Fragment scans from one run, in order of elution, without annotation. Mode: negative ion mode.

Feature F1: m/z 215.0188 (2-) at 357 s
strong (>30%): 125.8725
medium (5-30%): 126.8802 157.8625 182.8591 194.9872
weak (<5%): 122.8935 128.9951 153.1275 166.9928 170.8703 195.0067 197.1179 219.0752

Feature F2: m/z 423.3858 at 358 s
strong (>30%): 423.3858
medium (5-30%): 158.8926 159.8933
weak (<5%): 60.9269 60.9300 97.9107 123.0377 123.8774 126.8795 127.8686 128.8775 141.8677 141.8896 155.8670 161.0063 166.8332 342.9830 379.1118 382.9926 402.9899

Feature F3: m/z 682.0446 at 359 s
strong (>30%): 213.0149 453.0336 682.0449
medium (5-30%): 143.0106 229.0092 239.0125 650.0544
weak (<5%): 52.0806 59.0861 60.9338 81.0619 288.7313 470.1902

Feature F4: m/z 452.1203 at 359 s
strong (>30%): 125.8725 407.1222
medium (5-30%): 126.8803 157.8627
weak (<5%): 372.1543 432.0204 452.1187

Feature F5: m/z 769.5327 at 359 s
strong (>30%): 255.2331 769.5309
medium (5-30%): 60.9262 96.9588 513.2917
weak (<5%): 60.9231 362.0400 381.4226 541.2286 680.2985 702.2729

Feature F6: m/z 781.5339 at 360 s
strong (>30%): 215.9641 267.2333 781.5307
medium (5-30%): 96.9592 215.9897 267.2625 301.7070 513.2866 555.8605
weak (<5%): 94.9544 172.1545 347.2630 353.7569

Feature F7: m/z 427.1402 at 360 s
strong (>30%): 162.8930 427.1400
medium (5-30%): 80.9643 125.8725 156.8944 161.8939 382.1095 395.1257
weak (<5%): 60.9291 79.9565 144.8706 145.8901 157.8625 281.2484 301.7034 406.9659

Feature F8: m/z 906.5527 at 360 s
strong (>30%): 216.2200 216.2451 327.2338 347.2603
medium (5-30%): 78.9577 173.2024 279.7713 365.2750 512.8521 563.3342 572.0037 588.8624 601.7146 602.4940

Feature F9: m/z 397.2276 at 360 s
strong (>30%): 96.9592 397.2269
medium (5-30%): 158.8926 159.8933 216.2251
weak (<5%): 59.0128 79.9563 94.9796 99.9246 100.9327 115.9199 122.9747 152.9962 209.0835 261.2035 290.9858 309.0035 335.0831 335.3308 336.9893 355.1534 356.9842 365.1787 369.2336 376.9998 379.3216

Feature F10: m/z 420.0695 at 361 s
strong (>30%): 164.8357 420.0703
medium (5-30%): 162.8386
weak (<5%): 383.1057

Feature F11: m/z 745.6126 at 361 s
strong (>30%): 216.6160 216.6424
medium (5-30%): 60.6856 60.6883 72.9892 73.3906 113.7727 152.9958 175.6377 178.4708 227.4195 406.1418

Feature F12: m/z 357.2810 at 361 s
strong (>30%): 357.2802
medium (5-30%): 99.9248 100.9247 215.9861 216.0125
weak (<5%): 59.0126 83.0496 87.0072 116.9277 117.9279 118.9262 210.2179 268.9828 290.9851 313.2899 316.9853 336.9958

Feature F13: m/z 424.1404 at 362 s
strong (>30%): 159.8933 424.1401
medium (5-30%): 141.8677 158.8927
weak (<5%): 142.8904

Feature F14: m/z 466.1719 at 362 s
strong (>30%): 407.1219 466.1730
medium (5-30%): 125.8725 126.8803 202.8872
weak (<5%): 78.9579 96.9590 140.0103 157.8621 184.8761 256.8987

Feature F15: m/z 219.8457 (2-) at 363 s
strong (>30%): 160.8417 219.8456
weak (<5%): 125.8724 129.8666 202.8872

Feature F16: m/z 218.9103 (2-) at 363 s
strong (>30%): 160.8417
weak (<5%): 125.8724 129.8669 170.9870 174.9893 178.9920 190.9922 198.9818 199.0005 201.8349 215.6326 215.6592

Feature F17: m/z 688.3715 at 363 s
strong (>30%): 407.1216 688.3700
medium (5-30%): 60.9257 125.8729 126.8804
weak (<5%): 132.0294

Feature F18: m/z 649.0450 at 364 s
strong (>30%): 649.0463
medium (5-30%): 435.0232
weak (<5%): 61.9202 110.8411 213.0154 347.0114 367.0184 387.0280 434.0254 435.0854 521.0177 543.7850 580.0541 629.0364

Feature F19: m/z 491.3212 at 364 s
strong (>30%): 96.9592 491.3210
medium (5-30%): 216.2065 220.8532 471.0281
weak (<5%): 162.8384 456.1338

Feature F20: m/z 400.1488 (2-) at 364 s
strong (>30%): 99.9249 118.8989 135.9018 364.1722 400.1494
medium (5-30%): 60.9296 115.9201 116.9276 119.9068 134.8940 161.8936
weak (<5%): 50.2730 54.5299 56.3118 60.9263 67.6991 100.9327 107.1807 160.8925 301.6495

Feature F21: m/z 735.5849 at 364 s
strong (>30%): 60.9240 60.9273 198.8487 273.9923 312.7185 325.9066 480.8223 495.5404 699.4407 701.9839 706.1682

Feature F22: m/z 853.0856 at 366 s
strong (>30%): 279.2347 853.0925
medium (5-30%): 66.9223 192.9113 213.0151

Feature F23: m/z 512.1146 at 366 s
strong (>30%): 162.8387 512.1173
weak (<5%): 160.8410

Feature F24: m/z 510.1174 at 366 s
strong (>30%): 160.8417 510.1180
weak (<5%): 125.8724 475.1477

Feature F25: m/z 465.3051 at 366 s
strong (>30%): 96.9592 465.3024
medium (5-30%): 407.1218
weak (<5%): 125.8721 126.8797 202.8859

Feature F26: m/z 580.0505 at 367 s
strong (>30%): 580.0505
medium (5-30%): 367.0353
weak (<5%): 347.0294 471.0363 491.0454 540.0368 559.0382 560.0432

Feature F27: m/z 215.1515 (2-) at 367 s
strong (>30%): 125.8725 157.8627
medium (5-30%): 126.8806 166.9923 182.8591 194.9871
weak (<5%): 116.9946 122.8933 128.9950 153.1283 170.8705 195.0068 197.1179 219.0916

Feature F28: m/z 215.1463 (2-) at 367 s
strong (>30%): 125.8725
medium (5-30%): 126.8804 157.8625 166.9923 182.8595 194.9875
weak (<5%): 122.8938 128.9952 153.1279 170.8708 195.0071 197.1179 219.0706

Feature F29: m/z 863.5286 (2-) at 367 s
strong (>30%): 145.2915 153.5133 177.4951 367.0161 435.0238 702.3817 770.1522

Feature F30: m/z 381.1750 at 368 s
strong (>30%): 99.9249 116.9277 381.1751
medium (5-30%): 84.9377 96.9592 100.9328 115.9198 369.1744
weak (<5%): 117.9355 126.8799 154.0524 208.0755 218.8939 319.1756 337.1839 340.9881 351.1642 360.9897

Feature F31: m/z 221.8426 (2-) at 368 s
strong (>30%): 162.8387 221.8426
weak (<5%): 176.8371 203.8312

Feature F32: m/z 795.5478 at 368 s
strong (>30%): 215.0098 281.2491 795.5468
medium (5-30%): 60.9325 96.9592 215.0361 513.2880
weak (<5%): 149.9673 195.9462 316.3318 458.6836

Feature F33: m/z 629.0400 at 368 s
strong (>30%): 629.0396
medium (5-30%): 215.0138
weak (<5%): 60.9309 204.2310 333.9898 460.9988 501.0129 609.0327

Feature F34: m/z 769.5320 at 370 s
strong (>30%): 255.2332 769.5321
medium (5-30%): 513.2907
weak (<5%): 70.8799 84.0683 87.0761 96.9527 96.9590 172.0582

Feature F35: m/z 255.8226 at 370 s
strong (>30%): 219.8456
weak (<5%): 201.8346

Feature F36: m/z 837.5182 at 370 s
strong (>30%): 255.2336 769.5296
medium (5-30%): 60.9278 60.9310 224.8121 513.2881 532.5530 553.2751 679.2712 701.8824

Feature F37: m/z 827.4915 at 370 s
strong (>30%): 255.2333 769.5303
medium (5-30%): 60.9265 102.1278 160.1783 513.2918 697.3134 701.8035 701.9243 737.1683 827.4819

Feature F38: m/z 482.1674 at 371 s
strong (>30%): 125.8724 409.1377
medium (5-30%): 60.9292 126.8803 141.8677 157.8626 168.8916 482.1684
weak (<5%): 142.9760 152.9957 155.8832 159.8783 184.9025 252.2377 462.0066

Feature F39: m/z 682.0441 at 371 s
strong (>30%): 213.0143 453.0335 682.0438
medium (5-30%): 60.9276 143.0109 229.0098 301.7032 452.9666 650.0556
weak (<5%): 79.9168 91.0690 162.8986 184.0716 212.9438 415.4838 463.6513 503.9810 640.9362

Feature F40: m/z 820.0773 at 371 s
strong (>30%): 215.7734 820.0790
medium (5-30%): 125.8503 139.0815 215.7986 388.1905 503.1271

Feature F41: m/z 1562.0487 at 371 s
strong (>30%): 255.2330 769.5335
medium (5-30%): 127.3563 127.6831 140.7660 214.9325 241.8923 301.7086 311.9484 513.2900 595.2198 710.6545 755.6115 1128.0062

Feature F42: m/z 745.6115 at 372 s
strong (>30%): 60.9286 140.0053 173.8034 337.1791 399.7783 551.5613 701.4348

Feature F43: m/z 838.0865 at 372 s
strong (>30%): 255.2328 769.5283 838.0849
medium (5-30%): 60.9292 135.1577 210.8505 256.2356 301.7053 513.2883 550.4783 550.8485 701.6943 770.5272

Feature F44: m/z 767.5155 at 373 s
strong (>30%): 255.2334 767.5120
medium (5-30%): 60.9302 75.9983 102.0200 131.0127 162.1426 169.0750 234.0701 281.9925 336.2183 661.9309 702.0233 735.9208

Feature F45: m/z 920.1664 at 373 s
strong (>30%): 78.9578 152.9954 301.7045 702.0386 866.8548 920.1657
medium (5-30%): 80.9788 224.8573 747.8593

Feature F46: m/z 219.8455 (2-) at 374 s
strong (>30%): 219.8456
medium (5-30%): 160.8417
weak (<5%): 60.9285 129.8665 159.8934 166.8659 184.8764 201.8347 201.8809 202.8873

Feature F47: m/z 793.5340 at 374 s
strong (>30%): 281.2494 793.5266
medium (5-30%): 60.9276 69.8957 104.9623 279.2350

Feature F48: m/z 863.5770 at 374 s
strong (>30%): 60.9363 213.0153 224.1987 390.0944 412.9417 710.9830 711.1245 712.4252 817.5422

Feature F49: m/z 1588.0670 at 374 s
strong (>30%): 255.2333 281.2494 710.8755 769.5358 795.5517
medium (5-30%): 121.9641 219.9782 235.0793 268.8994 301.6548 483.6429 513.2867 1588.0729

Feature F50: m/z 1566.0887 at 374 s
strong (>30%): 255.2338 281.2494 710.9545 769.5302 795.5529
medium (5-30%): 122.9514 169.0869 193.0655 390.7078 452.3864 513.2901 520.3916 710.8251 816.7047

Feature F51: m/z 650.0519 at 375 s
strong (>30%): 650.0508
medium (5-30%): 60.9291 213.0151 435.0229 436.0281
weak (<5%): 170.8356 193.0085 239.7992 367.0234 643.7707

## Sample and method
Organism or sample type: Danio rerio
Mass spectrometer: Thermo Q Exactive HF-X Orbitrap
Preparation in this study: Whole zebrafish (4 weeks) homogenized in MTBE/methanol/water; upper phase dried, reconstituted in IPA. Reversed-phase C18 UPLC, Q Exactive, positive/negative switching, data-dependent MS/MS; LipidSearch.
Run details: material: muscle; genotype: tango2 mutant; method: reversed phase C18, positive/negative switching, lipidomics; time: 4 weeks; chromatography: Reversed phase; ACQUITY UPLC BEH C18 (100 x 2.1mm,1.7um)
Study: Lipidomics of Tango2 Deficient and Wildtype Zebrafish Muscle Tissue
